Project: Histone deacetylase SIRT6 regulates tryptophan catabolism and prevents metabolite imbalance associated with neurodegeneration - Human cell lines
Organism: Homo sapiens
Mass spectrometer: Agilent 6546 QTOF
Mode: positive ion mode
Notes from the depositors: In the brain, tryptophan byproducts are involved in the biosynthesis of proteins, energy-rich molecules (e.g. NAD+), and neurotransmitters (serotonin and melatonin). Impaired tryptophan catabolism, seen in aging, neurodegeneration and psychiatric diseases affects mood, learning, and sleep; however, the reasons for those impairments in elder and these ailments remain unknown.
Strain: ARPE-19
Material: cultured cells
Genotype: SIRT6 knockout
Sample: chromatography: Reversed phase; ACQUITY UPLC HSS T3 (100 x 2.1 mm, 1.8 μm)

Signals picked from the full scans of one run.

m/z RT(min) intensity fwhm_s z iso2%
203.139 7.56 3.0e4 5 - -
287.146 7.56 2.5e4 5 - -
167.033 7.56 2.3e4 5 - -
149.023 7.56 2.2e4 5 - -
160.133 7.58 1.1e5 5 - -
756.410 7.58 7.4e4 5 1 -
461.252 7.58 5.8e4 5 - -
451.214 7.58 5.4e4 6 - -
342.238 7.58 4.3e4 8 1 -
378.709 7.58 4.1e4 5 - -
183.086 7.58 2.3e4 63 - -
446.258 7.58 2.2e4 6 - -
104.070 7.58 2.1e4 59 - -
373.244 7.58 2.0e4 6 - -
251.136 7.58 1.9e4 6 - -
481.260 7.60 1.4e5 6 1 -
105.033 7.60 8.8e4 5 - -
476.305 7.60 6.9e4 6 - -
368.676 7.60 6.3e4 5 2 -
161.033 7.60 4.5e4 5 - -
281.095 7.60 3.7e4 6 - -
601.332 7.60 3.5e4 15 1 -
224.029 7.60 2.9e4 5 - -
72.081 7.60 2.0e4 59 - -
111.020 7.60 1.9e4 51 - -
289.139 7.60 1.9e4 5 - -
343.129 7.62 7.5e4 5 - -
633.395 7.62 7.2e4 6 1 -
279.169 7.62 6.4e4 5 - -
690.975 7.62 6.2e4 9 1 -
317.201 7.62 4.2e4 6 2 -
267.042 7.62 3.2e4 9 - -
153.052 7.62 2.7e4 8 - -
403.187 7.62 2.5e4 5 - -
330.238 7.62 2.5e4 6 - -
257.247 7.62 2.3e4 61 - -
327.079 7.62 2.0e4 5 - -
251.125 7.62 1.9e4 9 - -
297.087 7.64 6.5e4 6 - -
275.106 7.64 3.8e4 6 - -
187.059 7.64 3.3e4 5 - -
304.165 7.64 3.1e4 4 - -
370.486 7.64 2.4e4 6 - -
191.008 7.64 2.4e4 9 - -
373.061 7.66 9.0e4 5 - -
379.069 7.66 8.9e4 5 - -
367.669 7.66 7.8e4 5 2 -
335.361 7.66 4.9e4 5 - -
734.330 7.66 2.2e4 5 - -
360.191 7.68 2.7e4 14 - -
565.281 7.68 2.7e4 6 - -
380.179 7.68 2.3e4 6 - -
245.095 7.68 2.0e4 4 - -
111.117 7.70 4.8e4 5 - -
160.096 7.70 2.9e4 5 - -
425.275 7.70 2.9e4 9 - -
428.203 7.70 2.3e4 5 - -
320.217 7.70 2.1e4 5 - -
282.113 7.70 2.0e4 5 - -
525.286 7.73 1.0e5 6 1 -
243.133 7.73 8.2e4 5 - -
520.331 7.73 5.1e4 5 - -
401.275 7.73 4.7e4 5 - -
280.153 7.73 4.5e4 5 - -
495.240 7.73 3.9e4 5 - -
267.131 7.73 3.4e4 4 - -
615.827 7.73 3.1e4 5 2 -
265.114 7.73 2.6e4 5 - -
445.493 7.73 2.3e4 5 - -
289.100 7.75 7.9e4 5 - -
414.224 7.75 7.2e4 5 - -
360.211 7.75 3.1e4 6 - -
436.206 7.75 3.0e4 5 - -
102.055 7.75 2.1e4 59 - -
229.104 7.77 1.2e5 5 - -
220.063 7.77 9.7e4 5 - -
334.222 7.77 7.2e4 5 - -
302.206 7.77 2.6e4 11 - -
204.122 7.77 2.0e4 50 - -
150.127 7.79 9.8e4 6 - -
302.196 7.79 8.7e4 9 1 -
241.108 7.79 5.9e4 8 2 -
209.078 7.79 4.6e4 6 - -
609.308 7.79 3.2e4 5 - -
91.504 7.79 2.9e4 50 - -
162.112 7.79 2.4e4 49 - -
194.117 7.79 2.0e4 49 - -
89.506 7.81 1.5e5 58 - -
606.918 7.81 9.8e4 56 1 -
73.532 7.81 7.9e4 58 - -
251.088 7.81 4.9e4 6 - -
264.195 7.81 4.4e4 5 - -
205.068 7.81 3.8e4 56 - -
491.729 7.81 2.5e4 5 - -
81.520 7.83 1.6e5 59 - -
136.075 7.83 1.4e5 5 - -
258.115 7.83 6.9e4 11 1 -
158.002 7.83 6.4e4 59 - -
398.819 7.83 4.7e4 5 3 -
239.088 7.83 3.6e4 6 - -
